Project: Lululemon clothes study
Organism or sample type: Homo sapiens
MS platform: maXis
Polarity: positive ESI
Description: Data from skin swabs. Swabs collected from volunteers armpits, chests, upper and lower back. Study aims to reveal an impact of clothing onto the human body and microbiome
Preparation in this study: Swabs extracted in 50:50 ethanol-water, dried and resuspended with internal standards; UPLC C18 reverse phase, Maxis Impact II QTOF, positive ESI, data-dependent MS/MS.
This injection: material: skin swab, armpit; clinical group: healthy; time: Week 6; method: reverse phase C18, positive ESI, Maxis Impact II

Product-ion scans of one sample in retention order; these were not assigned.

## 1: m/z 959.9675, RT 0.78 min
127.0743;2602
650.2241;1950
685.0732;2276
703.0422;488
764.5161;1057
784.6684;2439
785.4998;1382
795.5505;1708
869.6896;1138
889.9089;1219
952.2496;975
959.9605;9999

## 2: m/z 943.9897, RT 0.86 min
433.9383;948
496.9080;1897
583.0771;1638
606.6919;1207
748.9745;2844
799.2061;517
803.9310;2241
805.2019;1982
807.5544;1551
874.6775;1466
880.6303;517
934.9380;1638
943.9957;9999

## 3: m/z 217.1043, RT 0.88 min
117.9329;1380
125.0797;1297
173.0371;920
174.0760;1130
174.9731;1255
197.9798;586
199.1022;837
199.9968;1297
217.1042;9999

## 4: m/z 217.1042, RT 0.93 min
157.0741;1568
166.0903;1307
174.9389;1045
201.1504;1177
217.1030;9999

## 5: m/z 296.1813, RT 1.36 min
182.0827;4777
183.0981;9999
185.1185;1858
193.1232;1770
200.0899;2035
221.9234;1947
245.0056;1504
250.1193;1681
285.9505;2035

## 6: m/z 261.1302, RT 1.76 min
105.0300;1593
133.9282;330
172.0248;1428
194.9179;2307
215.0267;714
217.0757;1977
220.9957;1044
229.9151;824
232.7532;659
242.9525;1153
261.1295;9999

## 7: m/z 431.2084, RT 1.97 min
111.0805;2602
128.1070;1346
129.0685;1180
130.0494;1891
147.0802;1332
183.0418;1725
201.0544;2844
203.0300;1028
221.0439;1225
240.1195;1573
257.1491;9999
258.1508;2012
275.1587;6201
276.1612;2012
310.1062;1256
327.1340;1089
329.1125;1860
415.1136;1391

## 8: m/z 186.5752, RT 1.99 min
83.0851;2400
101.9647;1920
111.0844;2320
125.0528;2320
129.0958;2480
135.0806;2400
140.0297;2159
142.0174;2240
142.1254;2080
157.0540;2561
160.0253;2480
166.0636;9999
175.0670;4960
176.0072;2320
176.0270;2159
178.0315;2480
184.0738;1999
185.0190;2080

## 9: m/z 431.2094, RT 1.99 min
111.0824;1764
130.0512;1593
147.0770;2380
183.0430;4245
185.0208;976
201.0556;2363
227.0321;1557
257.1502;9999
258.1531;1455
268.0966;1044
269.0831;1455
275.1598;5956
276.1668;1044
286.1047;1301
310.1096;959
329.1143;1113
373.1032;1832
415.1173;1216

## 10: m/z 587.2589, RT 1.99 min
183.0432;2575
201.0541;1921
206.0290;3667
215.0334;1747
220.0078;1528
227.0329;1921
261.0643;2358
270.0992;1572
275.1605;1572
297.1436;3361
311.1040;2052
371.1225;2402
373.1041;3537
415.1186;2226
450.1757;2358
450.6866;1877
459.1811;1703
587.2570;9999

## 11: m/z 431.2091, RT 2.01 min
111.0825;2118
139.0183;1824
183.0468;3471
188.0535;2353
209.0597;2118
221.9559;2176
225.1418;1882
227.0283;2763
240.1220;2824
257.1485;9999
258.1543;2412
261.0709;1941
313.1202;2059
320.7390;1824
347.3181;2705
353.1218;2059
360.1384;2353
415.1457;2942

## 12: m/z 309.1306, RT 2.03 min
121.0567;2676
221.9262;1971
244.1552;1831
248.8954;1267
252.0345;1620
252.9079;915
286.1759;704
293.0284;1760
293.2194;1760
307.0604;1197
307.1651;1902
309.1299;9999

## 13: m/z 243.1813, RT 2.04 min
102.0936;8704
103.0966;9999
123.1194;5740
124.1237;5187
128.1112;3705
202.1118;3148
208.0235;4815

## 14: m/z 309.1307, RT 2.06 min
116.0844;1457
139.0556;1055
173.9444;854
185.0801;1256
279.0015;503
286.9239;653
291.1051;854
292.0675;1156
296.8345;1055
299.0793;1507
307.1437;854
309.1314;9999

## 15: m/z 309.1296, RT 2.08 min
115.0762;1775
193.1368;1953
238.9646;1243
273.1912;1065
283.0848;1716
290.0666;1301
293.0658;1479
309.1293;9999

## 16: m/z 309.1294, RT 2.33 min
126.1108;806
129.0892;1236
136.0430;1290
164.0103;1559
164.0894;2312
165.0704;1505
179.0482;1398
200.9754;1559
201.0460;1236
206.0522;1022
209.1885;1451
211.0765;1666
238.0361;968
247.1299;1936
251.1250;968
289.1214;1290
307.1416;1129
309.1317;9999

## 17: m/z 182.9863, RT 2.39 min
97.9333;2363
98.0634;818
99.9100;1363
141.9569;5908
158.9516;1727
159.9708;9999
163.0526;2181
167.1030;3091
177.9811;1363
179.0215;1817

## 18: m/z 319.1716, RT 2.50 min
151.1069;1161
159.0998;899
183.0676;899
199.1248;899
205.1242;1385
236.9006;749
250.0910;899
267.9568;674
282.0976;1385
287.0562;449
290.8815;824
298.2849;787
300.9909;787
301.0635;562
301.1810;1011
302.0872;674
317.2180;637
319.1731;9999

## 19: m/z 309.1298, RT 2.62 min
132.9574;1091
133.9628;1363
137.0599;1227
145.1039;1091
171.9934;1091
173.1183;1455
176.8988;1136
181.0040;864
215.0792;1000
219.0961;1045
256.0307;1000
256.9046;1045
266.8722;1363
286.0345;1182
293.1887;1227
302.1181;1227
307.1543;1000
309.1322;9999

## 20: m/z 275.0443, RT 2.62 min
86.9552;1883
166.0777;2029
167.0419;2319
183.0352;1594
193.0207;1811
201.0628;2246
203.0614;1522
213.0426;1666
216.9466;2174
231.0518;1522
235.9787;1666
238.9339;1739
242.9245;1377
247.0452;1377
257.0402;2102
265.0923;1957
268.1555;1811
275.0437;9999

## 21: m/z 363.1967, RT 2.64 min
181.0414;886
187.1288;849
193.0870;1107
247.1359;590
307.9788;332
309.1262;775
317.1254;886
325.1048;554
329.1812;1328
338.9075;738
353.8844;849
363.1983;9999

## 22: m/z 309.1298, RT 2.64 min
117.0952;1629
127.0585;2370
131.9740;1407
172.0743;2444
172.9951;2370
179.0533;1482
188.0370;3332
205.0983;2296
209.1163;1555
219.0341;1629
237.0168;1407
251.1216;1852
273.1451;2221
286.0479;1407
294.1271;1777
303.9936;2221
307.1440;1407
309.1311;9999

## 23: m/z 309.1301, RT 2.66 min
86.0974;683
111.0803;1805
125.9207;293
151.0430;1366
165.0907;1366
179.0480;1219
201.0232;1024
266.1341;829
294.1066;1024
300.9077;2048
307.0987;927
307.1371;975
309.1315;9999

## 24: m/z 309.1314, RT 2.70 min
177.0021;1232
181.0469;1280
207.0939;936
227.0733;985
232.0306;1723
247.2425;1280
265.1605;1774
301.9901;1330
307.1582;1379
309.1303;9999

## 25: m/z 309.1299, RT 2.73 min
98.9745;1089
138.0406;2372
159.0844;1666
193.0177;1538
211.0674;1282
216.9786;1282
234.1464;769
235.2172;1153
236.0701;2949
239.0892;1282
249.8543;1153
280.9542;1731
287.0184;1410
290.1409;1603
293.0212;961
302.1904;1025
307.1402;1346
309.1302;9999

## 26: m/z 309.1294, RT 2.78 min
133.9742;1756
147.1161;1216
151.0356;1149
181.0467;1284
185.0126;946
206.9247;1014
211.0675;1824
224.8907;2837
237.0351;1621
239.0230;1216
240.0895;1418
246.0350;2297
251.1310;946
254.1063;2162
275.1267;1149
290.0946;1689
292.1085;540
309.1298;9999

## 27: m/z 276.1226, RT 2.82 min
111.0815;9999
111.1096;1344
112.0782;1423
116.0073;1265
169.0431;1225
169.0582;1621
178.0341;1186
192.0755;2095
203.0342;1660
211.0869;1146
221.0464;1778
229.0731;1186
231.0698;1344
247.1108;1146
249.0964;1186
251.1079;3281
269.1158;2964
270.0975;1542

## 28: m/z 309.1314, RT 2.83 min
113.0196;1102
167.1620;1102
235.0830;2795
239.0907;1864
247.0106;1610
258.0099;1526
263.0792;2541
264.9141;2119
269.2489;2033
273.1187;1017
284.0069;1949
304.8343;932
307.0706;1610
307.1604;6523
309.1318;9999

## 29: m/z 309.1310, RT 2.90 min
115.0612;1550
167.0694;1444
181.8596;481
185.1237;1604
223.0728;1069
223.0966;1177
246.1508;1016
255.0406;1390
263.0309;1123
282.9207;1337
289.0195;962
290.1447;856
291.1870;1444
307.0917;749
307.1580;1711
309.1304;9999

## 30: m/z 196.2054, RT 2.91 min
114.1278;1064
137.0596;729
158.9964;851
164.0251;395
176.9824;2309
178.9758;760
179.0983;790
179.9869;790
182.1468;608
187.1149;912
196.2050;9999

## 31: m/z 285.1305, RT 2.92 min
110.9773;1311
113.0533;1311
147.1184;2186
151.0379;1147
163.1082;929
167.1052;1858
211.0991;1639
223.1706;1147
226.1016;1803
235.1072;1257
251.9455;984
262.0559;1421
263.0627;1093
266.8912;1529
267.1580;1038
269.1342;1093
283.1481;1257
285.1321;9999

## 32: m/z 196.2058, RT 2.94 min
91.0505;1568
134.0640;2614
136.0845;1568
138.9617;2221
153.0540;1634
174.9729;1242
176.9834;1568
177.0018;2091
177.9835;1765
178.8933;980
196.2054;9999

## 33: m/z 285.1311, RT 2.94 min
90.0537;7571
97.0306;7839
113.0598;5946
121.0390;8110
149.0572;6489
167.0718;6217
171.1141;6761
175.0414;9999
195.1706;6489
223.1022;5407
233.0385;4868
241.9970;8921
257.0031;4596

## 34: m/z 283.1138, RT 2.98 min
140.9881;450
142.1657;482
167.0385;514
210.9403;129
223.1381;354
225.1162;466
240.0062;514
243.0517;273
251.1215;482
256.0656;643
265.0824;450
265.1376;434
283.1154;9999

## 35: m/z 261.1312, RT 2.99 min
113.0577;2719
125.0996;2106
156.0697;2983
173.0799;3332
201.1474;1666
219.1107;1842
227.1242;2192
227.1632;1053
243.0610;2018
245.0801;1053
245.1286;1578
261.1330;9999

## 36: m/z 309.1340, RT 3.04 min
99.0816;2536
122.0271;1642
125.0573;1716
147.0630;2015
179.0666;1642
187.1723;1642
203.1436;1642
206.0977;1865
212.9175;2164
213.0744;1716
241.0347;1940
246.2319;3208
263.0695;1418
287.0659;1493
289.0973;1642
292.9022;2015
307.1475;1567
309.1345;9999

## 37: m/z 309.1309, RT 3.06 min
95.0867;1239
109.1007;1410
124.0416;1367
148.0209;1025
169.0987;897
176.9967;1794
185.1670;1196
195.0567;1282
198.1366;1025
201.0909;1111
211.1775;1324
216.8849;1581
225.0401;1538
273.1055;1111
274.9285;1111
293.1080;1196
307.1509;1623
309.1313;9999

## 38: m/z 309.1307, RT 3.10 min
101.0598;1356
123.1274;1457
140.9598;1256
144.1028;1709
172.0796;1658
185.1211;1356
193.0677;1206
202.1146;1759
211.0850;1206
227.0518;1507
240.0897;1306
245.0990;1306
279.1283;2060
285.0620;1859
294.0521;1306
301.0806;1709
307.1507;1959
309.1321;9999

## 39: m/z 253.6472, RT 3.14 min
76.0403;4145
115.9943;1842
116.0183;1974
144.0042;2040
145.0135;2566
162.0213;9999
166.0206;1514
167.1412;1382
180.9126;2106
185.1478;1842
186.1328;1644
194.1619;2434
197.0782;1710
202.1326;1644
215.0262;1448
216.9550;2434
233.1053;2302
234.9532;3156

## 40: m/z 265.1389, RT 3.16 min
107.0785;3332
110.1042;2252
115.1102;3964
189.1170;1892
191.1160;2433
220.9567;1802
223.9835;1711
247.1230;1982
248.9327;1621
249.1362;4956
249.1684;2522
265.1387;9999

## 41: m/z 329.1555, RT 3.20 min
129.0530;842
143.0863;909
149.0635;909
162.0244;808
164.9987;1111
177.1400;1246
185.0968;808
185.1266;943
217.1286;1145
230.1537;808
231.0852;943
235.9880;1111
237.0354;943
253.1076;1313
257.1122;909
304.0737;976
309.0389;842
329.1545;9999

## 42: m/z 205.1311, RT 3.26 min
105.0339;1343
107.0848;1493
123.1162;1443
137.0900;1343
152.9506;2737
164.0763;895
178.1281;1294
179.0052;1542
184.0764;1443
188.9693;1045
191.0556;1542
205.1319;9999

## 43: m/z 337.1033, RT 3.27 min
156.1343;1705
199.0093;2170
233.0659;1783
247.1138;1085
280.1504;2170
296.1865;2480
301.9032;1705
305.9862;2712
312.8908;3178
314.0685;1163
316.8947;2093
327.6517;1705
335.1488;2248
337.1000;9999

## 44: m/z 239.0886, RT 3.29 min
154.9918;1875
214.9010;1250
218.0684;1875
237.0719;909
239.0905;9999

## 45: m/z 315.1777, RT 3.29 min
107.0725;861
149.0468;1199
149.0606;1236
162.1003;1124
169.1013;824
175.1153;899
199.0656;1199
223.0667;973
224.0762;1161
252.2526;936
267.0510;1236
273.1267;1686
285.0584;899
298.1847;1124
299.1538;1161
300.1412;824
302.6859;824
315.1776;9999

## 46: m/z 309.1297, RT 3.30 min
89.0606;1942
101.0638;1650
103.0788;2622
117.0607;1165
129.0822;1359
147.1026;1407
173.1155;1068
175.1153;1407
177.1159;1068
191.1272;1407
200.9695;1554
248.9424;1311
264.0945;1165
264.1656;1407
265.0208;1165
293.0658;1359
297.1093;1213
309.1283;9999

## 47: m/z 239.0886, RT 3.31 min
170.8982;623
172.9846;1121
178.9148;654
179.0720;872
179.1013;965
180.9397;623
189.8520;810
193.1231;1090
205.0812;623
223.1442;592
239.0882;9999

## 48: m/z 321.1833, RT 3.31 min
83.0955;1451
116.0138;1290
144.0089;4462
162.0217;9999
163.0285;1774
164.0178;1827
221.0074;1290
231.0972;1612
246.9889;1882
259.8913;1398
268.0349;1666
271.9189;1612
272.8984;1344
300.9182;1720
303.1401;1936
303.2823;1344
304.1584;7416
321.1827;5590

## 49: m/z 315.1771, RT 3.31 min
105.0320;2059
123.0456;1396
149.0628;4631
150.0608;2279
191.8576;1765
217.0992;1396
220.9926;2427
233.0858;2206
247.0296;2132
273.0991;1617
273.1386;1323
279.1310;2500
280.1340;1838
282.8002;2059
287.8730;3015
297.1541;1617
313.2294;1544
315.1797;9999

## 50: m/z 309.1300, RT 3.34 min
117.0890;984
118.0975;1913
133.0862;1421
175.1314;1803
185.1511;1093
192.9020;1748
230.9250;929
254.8724;929
263.1895;1257
275.0413;1202
279.0089;1421
291.1161;1803
293.1140;1257
293.9466;765
299.0318;2021
302.8978;2186
307.1620;1421
309.1310;9999

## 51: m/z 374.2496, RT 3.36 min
85.0310;5811
93.0723;5811
123.1165;9999
143.9883;6741
145.0369;6045
149.1354;6510
150.1366;6276
153.1259;6741
167.1469;5811
168.1440;7209
199.1671;7209
238.0393;7902
242.9528;6276
249.1818;6972
317.1011;7440
330.8868;6972
360.1728;9999
372.1919;6045

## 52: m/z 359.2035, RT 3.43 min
115.0399;574
146.1131;696
225.0403;383
240.0835;435
275.0377;400
296.2040;365
307.0953;487
313.1484;348
317.1554;661
328.8609;435
340.9381;504
341.1587;383
343.1516;417
344.1447;383
357.0987;470
357.2191;817
357.2681;365
359.2049;9999

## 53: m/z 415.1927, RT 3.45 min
121.1007;491
153.1431;1161
219.0433;1295
239.0912;1295
248.8643;1116
258.1736;893
275.0842;937
323.1190;625
332.8494;446
361.0463;1384
370.8789;714
372.8836;759
376.8899;1161
384.0060;1786
398.1080;1473
399.0864;1027
413.2534;1116
415.1935;9999

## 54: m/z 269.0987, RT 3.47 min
97.0544;1767
107.0871;1712
151.0775;1380
191.0615;1050
195.1155;1160
203.0701;1492
259.1569;1160
269.1002;9999

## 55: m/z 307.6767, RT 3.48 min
85.0255;8334
103.0577;1666
117.0933;9999
162.0220;7778
179.0429;5556
181.1248;5278
194.1209;6386
209.0936;5834
233.1151;6113
240.1054;7221
272.8856;8334
288.2080;9721
300.1763;6943
306.1297;6386

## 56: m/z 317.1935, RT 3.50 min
105.0647;1701
111.0447;1560
133.0607;1772
137.0576;1489
138.0900;1986
139.0488;1489
178.1007;1844
199.1360;2553
211.1314;1915
234.9825;1772
245.0242;2127
251.1375;1986
267.0870;2411
267.1456;2837
282.1577;2057
289.0603;1701
315.1852;2127
317.1978;9999

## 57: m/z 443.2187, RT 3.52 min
104.1054;1040
107.0478;887
122.0425;887
162.0209;917
179.0495;1040
189.0291;1437
200.0728;1774
208.0778;1009
226.1024;2934
249.1468;1009
311.2130;948
328.9221;917
329.1159;9999
330.1236;1712
331.1096;1254
389.8462;917
428.2068;1101
443.2209;6757

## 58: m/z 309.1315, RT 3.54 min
97.0601;1919
98.1047;1802
123.0786;1511
153.0886;2209
195.8920;2093
199.1077;2209
200.1262;1976
245.1144;1744
249.1404;1919
250.1441;1628
258.8680;1570
270.8689;2267
272.8850;2267
277.2879;1628
282.1005;2558
286.0780;1744
307.1618;3547
309.1281;9999

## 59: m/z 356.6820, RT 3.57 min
86.0032;3239
104.1127;4167
109.1057;2314
147.1259;2964
166.0619;2500
184.0700;9999
189.0406;2685
195.0835;2500
203.0458;2407
203.0880;3518
283.1049;2685
288.9247;2407
307.1685;2500
309.8864;2871
312.1728;3056
335.9699;2871
339.2081;2407
347.6817;3056

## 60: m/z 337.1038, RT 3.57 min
89.0587;1898
99.0816;1898
145.0654;2700
152.0384;1752
155.1134;1533
171.1039;1460
188.0889;1533
213.1849;1606
225.0670;1678
226.9172;1533
235.0892;1825
241.1399;2043
284.8467;2773
319.1643;2335
319.1999;1606
319.2319;1898
333.7906;2481
337.1040;9999

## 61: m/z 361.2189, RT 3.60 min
99.0804;1791
117.0199;1393
153.0908;1393
174.0498;1891
184.0794;2140
187.0990;1692
196.2213;1244
205.1555;1493
223.1647;3134
272.9380;1393
307.9371;2189
315.1145;1343
326.1796;1642
335.2296;1443
343.0522;1642
347.1809;1343
357.8820;1294
361.2173;9999

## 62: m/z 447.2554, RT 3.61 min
167.0568;571
222.0214;724
228.1166;609
239.0878;685
324.0899;762
331.1358;2514
332.1394;629
333.0966;533
333.1524;514
342.2119;666
351.0211;648
373.0683;533
373.3992;648
428.3311;609
445.0181;571
445.2349;1676
445.3160;648
447.2578;9999

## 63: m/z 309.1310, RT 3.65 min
116.0182;1271
162.0231;2430
164.0153;1380
165.0908;1215
179.0503;3647
191.1247;1712
202.1091;1326
206.8791;1492
212.9206;1767
221.0490;1546
227.1395;1326
230.8945;1878
240.0960;1437
276.9004;1380
279.0786;1437
293.0832;1271
300.1787;1380
309.1312;9999

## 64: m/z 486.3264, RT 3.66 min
103.0758;2983
129.0970;1976
130.0980;1202
147.0981;1318
148.1010;1085
159.1148;1085
173.1209;1163
175.1023;1163
181.0817;1473
191.1274;1666
203.0671;1085
217.1441;1666
275.2029;1163
283.1789;1511
311.8318;1202
391.7676;1240
439.2766;1356
486.3264;9999

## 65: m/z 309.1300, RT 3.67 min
103.1061;1323
104.0811;1372
116.0117;1274
147.1000;980
162.0193;980
165.0652;1422
175.1075;1568
179.0508;1422
193.1176;1127
226.1291;980
231.9336;1715
235.0833;1422
254.8690;2108
258.0998;1078
293.0279;980
293.1172;1520
299.0247;1274
309.1296;9999

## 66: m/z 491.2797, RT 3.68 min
149.1063;330
236.9682;460
253.8402;330
293.2062;449
296.2216;390
296.8217;342
345.1101;330
358.1876;354
371.1630;390
372.8300;366
401.4330;342
420.8628;330
427.8409;354
434.7601;354
436.9345;437
449.2332;366
489.2578;425
491.2825;9999

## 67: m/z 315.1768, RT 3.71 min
125.0574;939
129.0642;1061
130.0525;1346
137.0366;1388
149.0598;898
150.0632;1632
170.1570;857
205.0499;1959
218.0774;694
246.9106;816
261.2093;735
266.0562;980
273.0432;898
296.0840;1510
297.0546;1020
297.1713;898
313.2012;1102
315.1778;9999

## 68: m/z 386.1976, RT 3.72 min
91.0506;5343
97.0656;5690
117.0888;6033
167.0926;5690
209.1596;5343
221.0578;7070
257.8470;6724
261.0934;6033
265.1860;9999
272.0897;5516
273.2473;5173
337.1026;8104
346.3945;5860
347.2846;8965
367.2700;5343
368.8640;5516
369.1356;7931
386.1927;8618

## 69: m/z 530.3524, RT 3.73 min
87.0461;1111
103.0750;1349
129.0913;992
147.1024;1627
151.0969;1587
173.1168;1031
177.1106;1031
236.1530;992
273.1023;1269
310.9355;1349
356.6922;1349
465.8021;1111
479.5092;1310
500.9194;1111
510.5166;1548
513.3328;1111
528.1428;1507
530.3494;9999

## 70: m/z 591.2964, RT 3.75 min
101.0599;795
167.0696;734
235.0131;856
293.1207;765
295.1837;795
394.2233;948
421.2302;795
432.8227;856
434.2906;795
452.3154;917
484.4326;734
488.3459;734
502.1285;856
521.6599;1193
527.2604;765
532.2658;887
547.2794;856
591.3011;9999

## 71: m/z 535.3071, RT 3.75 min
163.0730;726
175.1181;1188
181.0523;1122
219.0520;924
229.1036;693
295.8821;1056
335.1385;726
338.8931;858
339.0984;792
341.0375;726
370.7982;891
400.9539;1188
436.2476;759
459.8218;891
510.9537;1155
514.9409;825
518.1000;792
535.3054;9999

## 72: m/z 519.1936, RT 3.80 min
171.1144;2181
189.1310;1637
210.1140;2485
268.8865;1455
281.8399;1455
321.9920;2910
350.8043;1758
365.1633;1576
368.0421;1940
380.3305;1817
381.8739;2605
386.4720;1878
461.7794;1940
464.9861;1817
494.5352;1515
498.9915;1576
507.5115;4060
519.1980;9999

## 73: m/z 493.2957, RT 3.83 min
162.0211;1135
181.1541;1681
195.0402;1261
228.0377;1261
239.0818;1344
253.2071;1428
277.2161;1975
291.1022;1177
295.2239;1218
307.1303;1638
313.2331;1428
354.8519;1135
377.1951;1471
419.5029;1261
490.3414;1261
491.2266;1344
491.2771;3235
493.2989;9999

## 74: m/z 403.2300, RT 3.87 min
185.1155;487
199.0739;596
200.0980;560
244.1301;505
245.1393;487
280.0871;487
283.0244;433
301.1632;505
302.1525;505
306.8543;560
313.2997;614
319.1655;451
329.0845;614
353.1841;632
368.1220;433
398.9023;487
400.2718;560
403.2303;9999
